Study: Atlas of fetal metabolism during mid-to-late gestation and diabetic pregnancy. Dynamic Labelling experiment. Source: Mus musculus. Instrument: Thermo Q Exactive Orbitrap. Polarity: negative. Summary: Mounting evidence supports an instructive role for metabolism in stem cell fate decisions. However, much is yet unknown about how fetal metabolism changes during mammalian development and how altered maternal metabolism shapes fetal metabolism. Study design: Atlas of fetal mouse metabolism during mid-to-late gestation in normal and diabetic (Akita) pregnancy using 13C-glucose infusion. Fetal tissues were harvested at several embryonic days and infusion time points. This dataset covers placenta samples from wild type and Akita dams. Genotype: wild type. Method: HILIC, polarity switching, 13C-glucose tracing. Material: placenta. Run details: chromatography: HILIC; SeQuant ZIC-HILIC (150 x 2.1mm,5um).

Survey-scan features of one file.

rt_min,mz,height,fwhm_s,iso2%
8.03,329.0593,1.2e5,9,-
8.03,213.0157,1.1e5,22,-
8.03,175.0365,1.1e5,19,-
8.03,315.0946,1.1e5,19,-
8.03,323.1085,1.0e5,38,-
8.03,329.1110,9.8e4,12,-
8.03,229.0277,8.6e4,16,-
8.03,133.0259,8.3e4,19,-
8.03,157.0603,8.0e4,41,-
8.03,142.0496,7.6e4,34,-
8.03,372.9695,7.3e4,51,-
8.03,283.1038,5.2e4,22,-
8.03,195.0051,4.9e4,19,-
8.03,177.0497,4.8e4,12,-
8.03,391.0317,4.2e4,25,-
8.03,142.0597,4.1e4,12,-
8.03,439.0647,3.9e4,22,-
8.03,533.1341,3.9e4,19,-
8.03,346.0381,2.5e4,19,-
8.03,72.0076,1.5e4,19,-
8.08,294.0504,2.1e5,16,-
8.08,174.0456,1.7e5,16,-
8.08,260.0225,1.3e5,16,-
8.08,203.0483,1.2e5,16,-
8.08,201.0504,9.9e4,16,-
8.08,125.0706,9.2e4,16,-
8.08,266.0040,8.8e4,16,-
8.08,322.0718,7.6e4,25,-
8.08,423.0286,7.6e4,31,-
8.08,382.0990,6.6e4,19,-
8.08,137.0343,6.5e4,22,-
8.08,171.0673,5.5e4,12,-
8.08,174.0517,5.3e4,19,-
8.08,446.1169,5.1e4,9,-
8.08,216.0605,4.9e4,12,-
8.08,301.9648,4.7e4,31,-
8.08,189.0391,4.3e4,22,-
8.08,526.1506,4.2e4,22,-
8.08,132.8664,2.7e4,31,-
8.08,269.2114,1.7e4,22,-
8.13,194.9046,1.3e5,35,-
8.13,131.0336,1.3e5,34,-
8.13,304.1142,8.6e4,25,-
8.13,221.0655,7.5e4,28,-
8.13,351.0928,7.2e4,16,-
8.13,608.1688,4.9e4,13,-
8.13,232.9235,4.3e4,31,-
8.13,216.1343,3.7e4,13,-
8.13,251.0776,3.5e4,19,-
8.13,348.0380,3.3e4,22,-
8.13,353.0586,2.6e4,16,-
8.13,290.0986,1.9e4,22,-
8.13,98.9725,1.8e4,19,-
8.19,168.0417,1.3e5,25,-
8.19,217.0818,1.2e5,25,-
8.19,152.0104,1.1e5,25,-
8.19,480.1816,7.9e4,22,-
8.19,95.9603,7.6e4,25,-
8.19,280.0349,6.8e4,16,-
8.19,162.0215,4.8e4,22,-
8.19,148.0424,4.4e4,16,-
8.19,428.0553,3.7e4,25,-
8.19,118.9501,3.4e4,19,-
8.19,268.0853,3.4e4,22,-
8.19,206.0116,3.1e4,19,-
8.19,226.0475,2.7e4,19,-
8.19,162.0394,2.6e4,16,-
8.19,180.9506,2.2e4,16,-
8.19,290.0334,1.9e4,19,-
8.19,374.0848,1.9e4,19,-
8.24,335.1281,1.5e5,22,-
8.24,337.0771,1.4e5,13,-
8.24,150.9931,1.3e5,13,-
8.24,196.0215,6.0e4,16,-
8.24,306.0490,4.7e4,22,-
8.24,520.1426,3.8e4,13,-
8.24,343.1164,3.5e4,22,-
8.24,86.0233,2.7e4,38,-
8.24,243.0476,2.7e4,16,-
8.24,284.0379,2.3e4,22,-
8.29,326.0248,1.7e5,13,-
8.29,193.0269,1.4e5,26,-
8.29,354.0711,1.1e5,13,-
8.29,365.0005,5.3e4,9,-
8.29,84.0441,4.4e4,26,-
8.29,146.0267,4.1e4,29,-
8.29,382.0928,3.7e4,16,-
8.29,169.9848,3.5e4,22,-
8.29,192.0126,3.4e4,22,-
8.29,274.9794,3.0e4,16,-
8.29,125.8988,2.7e4,28,-
8.29,256.9688,2.3e4,16,-
8.29,296.0370,2.3e4,13,-
8.29,348.1398,2.1e4,13,-
8.29,294.1784,1.8e4,22,-
8.35,211.0001,1.7e5,26,-
8.35,122.0233,1.1e5,23,-
8.35,670.1638,9.3e4,16,-
8.35,659.1120,8.7e4,16,-
8.35,166.0132,7.6e4,23,-
8.35,295.0189,7.3e4,22,-
8.35,426.1603,6.9e4,19,-
8.35,185.0555,5.5e4,48,-
8.35,243.0976,4.3e4,16,-
8.35,161.0078,4.2e4,19,-
8.35,472.0609,3.2e4,13,-
8.35,211.9987,3.1e4,19,-
8.35,415.1444,2.1e4,13,-
8.35,214.0102,1.4e4,16,-
8.40,509.0798,1.6e5,19,-
8.40,203.0661,1.0e5,26,-
8.40,416.0254,9.5e4,19,-
8.40,445.0504,9.4e4,16,-
8.40,154.9460,9.3e4,38,-
8.40,258.9202,7.4e4,23,-
8.40,198.9530,7.2e4,45,-
8.40,198.0526,5.9e4,16,-
8.40,597.0720,5.0e4,16,-
8.40,207.0498,4.4e4,19,-
8.40,378.0253,3.7e4,19,-
8.40,336.8974,3.1e4,26,-
8.40,276.9307,2.7e4,22,-
8.40,698.1854,2.6e4,13,-
8.40,144.0288,2.5e4,22,-
8.40,504.0759,2.1e4,16,-
8.40,122.9661,1.9e4,16,-
8.45,362.0305,2.1e5,19,-
8.45,363.0326,2.1e5,22,-
8.45,248.9828,2.0e5,19,-
8.45,212.9614,1.8e5,19,-
8.45,116.9271,1.5e5,29,-
8.45,401.0045,1.2e5,23,-
8.45,326.9601,1.0e5,19,-
8.45,251.0027,1.0e5,26,-
8.45,345.0093,9.5e4,19,-
8.45,192.9866,9.3e4,19,-
8.45,381.0427,9.1e4,19,-
8.45,127.0386,7.7e4,13,-
8.45,365.0399,7.3e4,19,-
8.45,515.0537,6.3e4,13,-
8.45,337.0544,5.9e4,19,-
8.45,304.0328,4.2e4,16,-
8.45,189.0029,3.9e4,36,-
8.45,334.9459,3.4e4,19,-
8.45,401.0244,2.5e4,16,-
8.45,206.0658,2.4e4,19,-
8.45,272.9541,2.2e4,16,-
8.51,316.0334,2.1e5,19,-
8.51,171.9994,1.7e5,23,-
8.51,73.0281,1.7e5,23,-
8.51,232.0094,1.5e5,16,-
8.51,637.0566,1.3e5,16,-
8.51,328.9799,1.1e5,26,-
8.51,80.9637,1.1e5,38,-
8.51,493.0249,1.0e5,16,-
8.51,103.0386,9.2e4,26,-
8.51,698.1340,8.9e4,13,-
8.51,120.9794,8.6e4,16,-
8.51,302.9953,7.6e4,13,-
8.51,361.0168,6.9e4,13,-
8.51,313.0433,6.8e4,23,-
8.51,914.1271,6.7e4,13,-
8.51,750.0551,5.0e4,16,-
8.51,382.0421,4.9e4,13,-
8.51,469.9846,4.6e4,13,-
8.51,534.0628,3.7e4,13,-
8.51,637.1073,3.0e4,13,-
8.51,96.9834,2.6e4,215,-
8.51,936.1090,2.3e4,13,-
8.51,91.0297,2.0e4,32,-
8.51,84.0077,1.5e4,16,-
8.56,684.0492,1.9e5,16,-
8.56,111.0186,1.8e5,23,-
8.56,494.0453,1.5e5,20,-
8.56,839.0895,1.2e5,13,-
8.56,710.0462,1.2e5,16,-
8.56,192.0167,1.1e5,20,-
8.56,151.5192,8.8e4,16,-
8.56,663.0468,8.2e4,16,-
8.56,659.0374,7.8e4,16,-
8.56,650.0369,7.8e4,13,-
8.56,644.0280,7.0e4,13,-
8.56,246.9671,6.4e4,23,-
8.56,425.9907,6.1e4,16,-
8.56,746.2821,5.2e4,19,-
8.56,305.5428,5.1e4,20,-
8.56,279.0352,4.8e4,23,-
8.56,588.0738,4.3e4,23,-
8.56,288.0051,4.2e4,16,-
8.56,282.0375,3.8e4,16,-
8.56,463.9764,3.5e4,16,-
8.56,529.9939,3.1e4,16,-
8.56,875.0296,2.9e4,13,-
8.56,239.0027,2.0e4,16,-
8.62,503.9978,2.0e5,23,-
8.62,278.0332,1.4e5,26,-
8.62,427.0405,1.0e5,17,-
8.62,635.1202,9.3e4,10,-
8.62,853.0485,7.9e4,16,-
8.62,253.0129,5.1e4,19,-
